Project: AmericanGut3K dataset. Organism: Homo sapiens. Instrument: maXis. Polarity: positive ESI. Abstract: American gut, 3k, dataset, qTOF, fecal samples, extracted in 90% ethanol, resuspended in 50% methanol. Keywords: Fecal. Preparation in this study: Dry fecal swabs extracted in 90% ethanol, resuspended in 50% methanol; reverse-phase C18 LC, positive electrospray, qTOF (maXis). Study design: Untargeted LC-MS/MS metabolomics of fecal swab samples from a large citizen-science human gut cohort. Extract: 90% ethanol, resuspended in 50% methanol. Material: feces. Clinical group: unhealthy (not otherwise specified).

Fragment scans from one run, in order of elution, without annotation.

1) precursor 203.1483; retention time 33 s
tall: 86.0961
medium: 175.0306 / 193.0416
short: 87.0999 / 123.0414 / 126.0109 / 148.0653 / 156.1052 / 157.0164 / 160.0595

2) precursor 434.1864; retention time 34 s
tall: 434.1885
medium: 127.0858 / 323.1556
short: 169.0976 / 201.0664 / 223.1690 / 299.1279 / 304.1071 / 392.1744 / 416.1708

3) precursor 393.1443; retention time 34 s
tall: 175.0263 / 275.0805
medium: 157.0140 / 164.1085 / 172.0412 / 193.0360 / 225.0942 / 257.0687 / 293.0919 / 391.1490

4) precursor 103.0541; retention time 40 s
tall: 103.0539
short: 77.0364

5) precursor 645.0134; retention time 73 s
tall: 539.0381 / 591.8818 / 645.0104
medium: 111.0446 / 328.0405 / 432.4516 / 499.6677 / 570.9738 / 583.9734 / 643.2556

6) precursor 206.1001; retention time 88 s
tall: 188.0700
medium: 146.0604 / 189.0699
short: 118.0627 / 143.0719 / 156.0434 / 159.0882 / 160.0796 / 160.0900

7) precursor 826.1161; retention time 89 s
tall: 622.0283
medium: 188.0704 / 189.0762 / 205.0971 / 540.0001 / 623.0270
short: 458.0263 / 484.3815 / 644.0121 / 694.8972

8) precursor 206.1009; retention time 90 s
tall: 188.0713
medium: 144.0786 / 146.0597 / 159.0907 / 189.0728
short: 118.0662 / 130.0629 / 142.0649 / 145.0832 / 170.0573

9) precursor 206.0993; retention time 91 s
tall: 188.0699
medium: 118.0653 / 144.0794 / 146.0581 / 159.0904
short: 115.0532 / 119.0708 / 132.0812 / 170.0634 / 189.0733

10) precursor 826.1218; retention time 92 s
tall: 622.0309
medium: 188.0704 / 189.0755 / 205.0974 / 209.0766 / 455.9919 / 538.0074 / 623.0350 / 644.0060
short: 433.3823

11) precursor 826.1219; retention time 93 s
tall: 622.0230
medium: 114.1102 / 146.0559 / 188.0755 / 205.0942 / 477.9918 / 621.9617 / 623.0258
short: 574.3537 / 622.6705

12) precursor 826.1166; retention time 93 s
tall: 622.0290
medium: 146.0563 / 188.0719 / 205.0962 / 540.0098 / 623.0306
short: 416.4901 / 489.6787 / 554.0197 / 558.0206
